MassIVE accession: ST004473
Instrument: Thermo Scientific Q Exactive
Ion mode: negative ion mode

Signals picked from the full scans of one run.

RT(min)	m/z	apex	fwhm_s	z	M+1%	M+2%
1.89	98.949	4.7e6	12	-	-	-
1.90	421.227	1.8e6	11	-	-	-
1.93	265.148	8.6e6	11	1	13	4
1.93	473.283	4.1e6	11	-	-	-
1.97	325.185	1.7e7	10	1	19	4
1.97	311.169	1.7e7	10	1	18	-
1.97	339.200	9.1e6	11	1	21	-
1.97	172.991	1.9e6	13	-	-	-
1.98	297.153	5.5e6	10	1	17	2
2.01	251.969	5.4e6	8	2	18	-
2.01	252.968	4.1e6	8	2	17	-
2.05	224.919	2.5e6	11	-	-	-
2.05	226.916	1.7e6	10	1	6	-
2.09	292.623	1.7e6	5	2	33	-
2.09	286.623	1.9e6	5	2	28	-
2.12	279.615	3.8e6	6	2	29	-
2.12	355.286	1.9e6	12	1	23	-
2.14	497.168	2.0e6	5	1	28	8
2.14	248.080	1.6e7	5	2	28	-
2.16	241.073	2.7e6	6	2	22	-
2.19	313.239	5.6e6	6	-	-	-
2.22	769.503	1.0e7	6	1	48	16
2.22	365.343	8.8e6	6	1	27	3
2.22	396.348	4.2e6	5	1	27	-
2.22	655.474	2.2e6	3	1	50	-
2.22	423.385	1.8e6	7	1	29	-
2.24	327.233	2.4e8	5	1	24	3
2.24	381.337	6.0e6	5	1	21	-
2.24	339.327	3.0e6	4	1	24	-
2.24	357.280	1.7e6	5	1	27	-
2.24	337.311	2.9e6	5	1	26	-
2.24	355.264	2.7e6	5	1	30	-
2.24	363.327	2.2e6	5	1	27	-
2.25	331.264	1.7e7	5	1	23	3
2.25	311.296	6.0e6	5	1	25	-
2.25	631.473	3.8e6	3	1	49	-
2.25	283.412	2.0e6	2	-	-	-
2.25	409.332	1.8e6	7	1	33	-
2.26	309.280	2.1e7	5	1	23	2
2.26	607.474	3.6e6	4	1	42	-
2.26	267.088	3.1e6	5	1	19	-
2.26	329.249	4.0e7	5	1	24	3
2.26	283.114	6.3e6	2	1	20	-
2.26	611.505	3.1e6	4	1	43	-
2.27	269.140	1.8e6	6	-	-	-
2.27	303.233	3.6e8	5	1	21	2
2.27	307.264	2.2e7	5	1	23	-
2.27	297.280	1.1e7	6	1	22	-
2.27	587.505	8.1e6	4	1	38	-
2.28	305.249	2.7e7	5	1	24	4
2.28	567.536	1.8e7	4	1	43	10
2.28	379.252	3.6e6	6	1	21	-
2.28	248.024	3.1e7	4	1	11	6
2.28	353.306	3.9e6	5	1	25	-
2.28	585.490	2.6e6	3	1	43	-
2.28	467.374	2.1e6	6	1	30	-
2.28	246.008	2.0e6	7	-	-	-
2.29	283.264	1.1e9	5	1	20	2
2.29	281.249	2.4e8	5	1	19	-
2.29	301.218	1.9e7	5	1	20	-
2.29	339.290	1.6e7	5	1	23	-
2.29	343.285	1.4e7	5	1	24	7
2.29	110.976	1.3e7	3	-	-	-
2.29	565.521	7.8e6	4	1	37	-
2.29	287.611	6.5e6	5	2	31	-
2.29	295.264	2.7e6	5	-	-	-
2.29	583.474	2.0e6	3	1	49	-
2.29	271.192	1.1e7	5	1	17	-
2.29	563.505	6.7e6	4	1	41	-
2.29	367.285	3.8e6	6	-	-	-
2.29	270.252	3.7e6	5	-	-	-
2.29	284.114	1.9e6	4	3	39	-
2.29	279.380	1.7e6	2	1	25	-
2.30	255.361	3.5e6	3	1	17	-
2.30	559.474	2.4e6	4	-	-	-
2.30	357.228	2.0e6	6	-	-	-
2.30	280.237	4.8e7	5	-	-	-
2.30	341.270	7.1e6	5	-	-	-
2.30	381.301	1.9e6	5	1	32	-
2.30	561.489	1.9e6	4	-	-	-
2.31	288.620	6.4e6	5	2	30	-
2.31	267.233	2.4e6	5	1	19	-
2.32	279.233	2.3e8	5	-	-	-
2.32	539.504	1.3e7	4	1	35	7
2.32	277.217	5.7e6	5	1	21	-
2.32	425.327	4.3e6	5	1	27	-
2.32	283.083	3.7e6	3	1	21	-
2.32	241.072	3.7e6	6	-	-	-
2.32	447.134	3.4e6	5	1	22	-
2.32	537.489	3.1e6	4	1	36	-
2.32	395.317	1.9e6	6	-	-	-
2.32	325.275	1.9e6	5	-	-	-
2.32	403.197	1.8e6	5	-	-	-
2.32	285.098	1.7e6	8	-	-	-
2.33	255.233	6.7e8	5	1	18	1
2.33	269.249	2.1e7	5	-	-	-
2.33	253.218	1.0e7	5	1	21	-
2.33	315.254	9.3e6	5	1	19	7
2.33	241.218	8.2e6	5	1	16	-
2.33	283.419	5.8e6	4	1	19	-
2.33	285.207	5.7e6	5	1	15	-
2.33	511.473	5.3e6	4	1	38	-
2.33	535.473	3.4e6	4	1	40	-
2.33	409.296	1.8e6	5	1	35	-
2.33	655.422	1.7e6	9	1	50	-
2.33	351.221	1.7e6	6	-	-	-
2.33	187.134	2.2e6	8	-	-	-
2.34	339.254	3.6e6	6	1	24	-
2.35	343.228	2.4e6	5	-	-	-
2.35	283.107	1.9e6	2	-	-	-
2.35	297.244	4.6e7	5	1	19	2
2.35	311.259	7.0e6	5	-	-	-
2.35	353.270	2.9e6	5	-	-	-
2.35	299.201	2.7e6	5	1	22	-
2.35	397.296	2.2e6	6	-	-	-
2.36	227.202	1.0e7	5	1	14	-
2.36	293.176	3.4e6	4	1	21	-
2.36	243.087	2.0e6	10	-	-	-
2.36	213.186	5.1e6	5	1	14	-
2.37	695.312	6.8e6	7	-	-	-
2.37	383.280	6.0e6	5	1	24	-
2.37	325.239	6.7e6	5	1	21	-
2.37	296.617	4.3e6	5	2	31	-
2.37	283.229	3.6e6	4	1	20	-
2.38	173.118	3.2e6	5	-	-	-
2.38	129.056	2.7e6	7	-	-	-
2.38	367.249	2.1e6	8	1	26	-
2.39	199.170	1.1e7	5	1	13	-
2.39	696.316	2.8e6	6	-	-	-
2.39	273.098	4.9e6	8	-	-	-
2.41	299.259	7.7e6	6	1	20	-
2.41	269.213	1.9e7	5	1	17	-
2.42	165.041	8.1e6	7	1	4	-
2.42	185.155	3.6e6	5	1	13	-
2.42	461.250	3.2e6	5	2	56	-
2.42	355.249	2.3e6	10	1	24	-
2.42	385.296	1.8e6	8	-	-	-
2.42	259.082	1.7e6	8	-	-	-
2.43	255.197	4.8e7	5	1	16	1
2.43	229.145	9.9e6	5	1	13	-
2.43	289.130	8.9e6	6	1	14	-
2.43	311.223	5.1e6	7	1	20	-
2.43	257.140	3.7e6	6	1	15	-
2.43	275.114	2.5e6	6	1	15	-
2.44	297.207	3.8e6	6	1	21	-
2.45	205.160	7.3e6	5	1	16	-
2.45	283.192	9.1e6	6	1	18	-
2.45	171.139	8.3e6	5	1	11	-
2.45	313.079	8.2e6	5	-	-	-
2.45	329.234	2.1e6	6	-	-	-
2.46	341.234	7.8e6	7	1	21	-
2.46	243.160	5.7e6	5	1	15	-
2.46	80.917	4.8e6	2	-	-	-
2.46	138.020	2.0e6	3	-	-	-
2.46	78.919	5.2e6	2	-	-	-
2.46	281.176	2.2e6	6	1	20	-
2.47	273.135	1.0e7	6	-	-	-
2.47	241.181	4.6e6	5	1	16	-
2.47	455.338	1.8e6	6	1	36	-
2.48	325.202	2.9e6	7	-	-	-
2.48	253.145	5.3e6	5	1	16	-
2.48	271.228	4.5e6	5	1	22	-
2.48	445.354	4.4e6	7	1	30	-
2.48	211.134	4.1e6	7	1	13	-
2.48	417.058	2.8e6	2	1	25	-
2.49	413.291	3.9e6	7	1	27	-
2.49	389.053	2.2e6	2	-	-	-
2.50	417.593	4.5e6	4	1	25	-
2.50	369.302	3.9e6	7	-	-	-
2.50	437.228	1.3e7	5	1	22	94
2.50	248.024	1.2e7	10	1	9	-
2.50	434.266	1.0e7	5	1	25	-
2.50	157.123	7.3e6	5	1	11	-
2.50	389.533	5.9e6	3	1	23	-
2.50	555.273	5.9e6	5	1	27	-
2.50	383.208	2.0e6	10	-	-	-
2.50	257.212	2.0e6	5	-	-	-
2.50	427.271	1.9e6	8	-	-	-
2.50	383.244	1.8e6	16	-	-	-
2.50	416.993	1.7e6	7	1	27	-
2.51	417.322	6.3e8	7	1	26	4
2.51	403.307	7.5e6	8	-	-	-
2.51	374.245	5.9e6	6	1	24	-
2.51	223.029	2.7e6	14	-	-	-
2.51	327.218	2.0e6	17	-	-	-
2.51	355.213	1.8e6	16	-	-	-
2.52	239.060	9.2e6	7	-	-	-
2.52	80.917	3.0e7	8	-	-	-
2.52	512.269	6.7e6	5	1	43	-
2.52	110.976	5.5e6	9	-	-	-
2.52	417.049	4.7e6	2	1	25	-
2.52	357.302	2.3e6	6	-	-	-
2.53	78.919	2.7e7	8	-	-	-
2.53	371.244	4.2e6	9	-	-	-
2.53	390.049	2.4e6	2	-	-	-
2.53	393.278	1.6e7	6	1	27	34
2.53	227.165	1.0e7	5	1	14	-
2.53	392.299	5.5e6	7	1	13	-
2.53	262.621	1.9e6	5	-	-	-
2.53	404.311	1.9e6	7	-	-	-
2.54	507.273	2.4e7	4	1	24	-
2.54	313.203	3.8e6	7	-	-	-
2.54	248.998	3.2e6	5	-	-	-
2.54	269.176	3.1e6	9	-	-	-
2.54	329.270	2.8e6	7	-	-	-
2.54	461.239	2.3e6	11	-	-	-
2.54	202.091	2.0e6	5	-	-	-
2.54	365.247	1.7e7	6	1	21	34
2.54	420.297	8.2e6	6	1	25	-
2.54	409.196	6.5e6	6	1	25	88
2.54	116.929	3.6e6	7	-	-	-
2.54	483.274	2.9e6	3	-	-	-
2.54	385.223	2.3e6	10	-	-	-
2.54	343.213	2.3e6	14	-	-	-
2.54	405.178	1.7e6	8	-	-	-
2.54	381.193	1.7e6	6	-	-	-
2.55	389.291	1.4e9	7	1	23	3
2.55	389.534	1.2e7	3	1	24	-
2.55	299.187	9.5e6	6	-	-	-
2.55	375.276	8.1e6	7	-	-	-
2.55	392.266	5.9e6	6	-	-	-
2.55	388.994	3.9e6	5	1	21	-
2.55	399.203	3.3e6	11	-	-	-
2.55	399.239	2.5e6	9	-	-	-
2.55	459.224	2.1e6	12	-	-	-
2.55	373.260	2.0e6	7	-	-	-
2.55	297.171	2.0e6	13	-	-	-
2.55	613.542	2.0e6	9	1	46	-
2.55	429.249	1.8e6	13	-	-	-
2.55	427.233	1.8e6	10	-	-	-
2.55	299.114	4.9e6	13	-	-	-
2.55	255.160	3.0e6	9	-	-	-
2.55	413.219	2.1e6	14	-	-	-
2.56	173.046	9.3e6	11	-	-	-
2.56	166.051	6.0e6	7	1	12	-
2.56	297.098	2.2e6	9	-	-	-
2.56	167.035	2.0e6	7	-	-	-
2.56	311.150	1.8e6	16	-	-	-
2.57	329.198	5.0e6	7	1	19	-
2.57	143.108	2.2e6	6	-	-	-
2.57	397.186	2.2e6	9	-	-	-
2.57	385.151	2.0e6	11	-	-	-
2.57	300.190	1.9e6	6	-	-	-
2.58	389.045	9.5e6	5	1	23	-
2.58	375.167	9.3e6	10	1	18	-
2.58	431.302	6.6e6	6	-	-	-
2.58	389.584	3.4e6	6	-	-	-
2.58	371.208	2.7e6	13	-	-	-
2.58	369.193	2.5e6	9	-	-	-
2.58	341.198	2.3e6	17	-	-	-
2.58	427.197	2.0e6	11	-	-	-
2.58	369.156	1.9e6	12	-	-	-
2.58	339.145	1.8e6	13	-	-	-
2.58	457.282	1.7e6	8	-	-	-
2.58	339.182	1.7e6	12	-	-	-
2.58	361.260	3.7e7	6	1	20	3
2.58	213.150	3.2e7	5	1	13	-
2.58	473.218	2.4e7	5	-	-	-
2.58	401.218	3.2e6	12	-	-	-
2.58	543.427	2.6e6	5	1	33	-
2.58	357.265	2.4e6	6	-	-	-
2.58	376.280	2.1e6	6	-	-	-
2.58	287.187	2.0e6	12	-	-	-
2.58	443.229	1.9e6	14	-	-	-
2.58	445.245	1.8e6	13	-	-	-
2.58	429.286	1.8e6	7	-	-	-
2.59	417.177	1.8e6	12	-	-	-
2.59	403.198	2.7e6	11	-	-	-
2.59	341.161	2.6e6	14	-	-	-
2.59	216.981	2.3e6	7	-	-	-
2.59	327.182	1.8e6	13	-	-	-
2.60	474.222	7.4e6	5	1	22	-
2.60	241.145	6.2e6	7	1	15	-
2.60	283.119	5.6e6	10	-	-	-
2.60	259.119	4.0e6	18	-	-	-
2.60	373.151	3.3e6	9	-	-	-
2.60	429.213	3.2e6	11	-	-	-
2.60	355.177	2.7e6	10	1	21	-
2.60	239.129	2.3e6	8	-	-	-
2.60	387.239	2.2e6	9	-	-	-
2.60	359.172	1.2e7	8	1	22	-
2.60	343.177	3.9e6	13	-	-	-
2.60	341.270	3.0e6	6	1	22	-
2.60	343.249	2.4e6	8	-	-	-
2.60	421.208	2.0e6	7	-	-	-
2.60	475.255	1.9e6	12	-	-	-
2.61	433.208	6.1e6	6	-	-	-
2.61	389.542	5.8e6	4	1	22	-
2.61	415.198	5.0e6	9	-	-	-
2.61	389.183	5.0e6	7	-	-	-
2.61	371.172	4.7e6	10	1	20	-
2.61	269.103	2.5e6	12	-	-	-
2.61	459.260	2.3e6	9	-	-	-
2.61	457.245	2.2e6	12	1	26	-
2.61	413.182	2.1e6	10	-	-	-
2.61	417.601	1.7e6	4	-	-	-
2.62	299.150	4.4e6	10	-	-	-
2.62	345.156	4.0e6	11	1	21	-
2.62	283.155	3.3e6	11	-	-	-
2.62	329.125	2.8e6	10	-	-	-
2.62	331.177	2.7e6	9	-	-	-
2.62	225.077	2.1e6	7	-	-	-
2.62	357.193	5.6e6	9	1	22	-
2.62	415.234	4.4e6	8	-	-	-
2.62	433.317	4.2e6	5	1	23	-
2.62	255.088	3.5e6	9	-	-	-
2.62	431.229	3.3e6	9	1	25	-
2.62	387.203	3.1e6	10	-	-	-
2.62	401.182	2.5e6	12	-	-	-
2.62	405.213	2.2e6	7	-	-	-
2.62	315.182	2.2e6	11	-	-	-
2.62	315.109	2.0e6	10	-	-	-
2.62	303.109	1.8e6	10	-	-	-
2.62	488.246	1.7e6	4	-	-	-
2.62	371.135	1.7e6	6	-	-	-
2.63	359.136	1.7e6	11	-	-	-
2.64	327.254	6.1e6	6	1	21	-
2.64	343.140	3.0e6	9	-	-	-
2.64	199.134	2.7e6	6	-	-	-
2.64	297.135	3.5e6	9	1	21	-
2.64	169.087	2.4e6	8	-	-	-
2.64	375.203	1.7e6	8	-	-	-
2.65	315.145	1.8e7	6	1	16	-
2.65	417.214	6.9e6	8	1	22	-
2.65	361.187	4.2e6	6	1	20	-
2.65	187.098	3.2e6	8	-	-	-
2.65	385.187	2.4e6	13	1	24	-
2.65	285.171	2.2e6	16	-	-	-
2.65	269.140	2.2e6	10	-	-	-
2.65	355.141	2.1e6	12	-	-	-
2.65	473.239	2.1e6	13	1	26	-
2.65	153.092	2.0e6	9	-	-	-
2.65	169.051	1.9e6	8	-	-	-
2.65	363.167	1.8e6	10	-	-	-
2.65	313.130	1.1e7	6	1	20	-
2.65	99.045	5.8e6	9	-	-	-
2.65	243.124	5.7e6	7	1	14	-
2.65	287.150	5.3e6	7	1	17	-
2.65	357.156	5.0e6	8	1	19	-
2.65	229.108	4.2e6	12	-	-	-
2.65	345.192	4.0e6	8	1	20	-
2.65	253.108	4.0e6	6	1	15	-
2.65	165.041	3.3e6	4	-	-	-
2.65	295.119	2.9e6	6	-	-	-
2.65	213.077	2.8e6	7	-	-	-
2.65	419.229	2.6e6	8	1	23	-
2.65	403.234	2.3e6	9	-	-	-
2.65	267.124	1.9e6	9	-	-	-
2.65	127.040	1.8e6	9	-	-	-
2.66	301.130	1.1e7	7	1	15	-
2.66	285.135	4.0e6	8	1	19	-
2.66	387.167	3.9e6	9	1	19	-
2.66	301.166	3.6e6	6	1	17	-
2.66	227.093	3.6e6	8	-	-	-
2.66	225.062	3.2e6	4	-	-	-
2.66	255.124	3.1e6	9	-	-	-
2.66	225.113	3.5e6	7	-	-	-
2.66	227.129	3.4e6	7	-	-	-
2.66	211.098	2.1e6	8	-	-	-
2.67	113.061	3.0e6	9	-	-	-
2.67	514.284	1.0e7	5	1	35	6
2.67	327.145	4.1e6	6	1	19	-
2.67	197.082	3.0e6	9	-	-	-
2.67	271.155	2.6e6	9	-	-	-
2.67	431.193	2.5e6	9	-	-	-
2.68	373.187	8.5e6	8	1	21	-
2.68	329.161	4.8e6	7	-	-	-
2.68	313.166	3.6e6	5	1	18	-
2.68	287.114	3.5e6	7	-	-	-
2.68	347.171	2.7e6	10	-	-	-
2.68	463.328	3.4e6	4	1	31	-
2.68	231.088	2.9e6	7	-	-	-
2.69	144.046	3.5e6	3	-	-	-
2.69	249.023	2.0e6	4	-	-	-
2.69	215.093	1.3e7	6	1	11	-
2.69	257.103	8.5e6	9	1	16	-
2.69	239.093	7.3e6	6	1	13	-
2.69	185.082	6.8e6	5	1	11	-
2.69	157.051	4.8e6	8	-	-	-
2.69	257.140	4.7e6	9	-	-	-
2.69	185.118	4.5e6	4	1	13	-
2.69	245.103	4.0e6	7	-	-	-
2.69	87.009	3.2e6	8	-	-	-
2.69	97.066	2.2e6	11	-	-	-
2.69	361.151	2.2e6	5	-	-	-
2.69	213.113	2.1e6	5	-	-	-
2.69	303.182	1.7e6	6	-	-	-
2.69	139.077	1.7e6	9	-	-	-
2.70	271.119	6.4e6	6	1	12	-
2.70	155.071	3.5e6	9	-	-	-
2.70	303.145	3.4e6	8	-	-	-
2.70	199.098	3.1e6	6	-	-	-
2.70	317.125	3.1e6	8	1	19	-
2.70	333.156	2.8e6	3	-	-	-
2.70	275.114	2.4e6	5	-	-	-
2.70	359.208	2.2e6	8	-	-	-
2.70	289.166	1.9e6	6	-	-	-
2.70	134.895	4.8e6	2	-	-	-
2.70	321.156	2.2e6	2	-	-	-
2.70	136.892	1.8e6	2	-	-	-
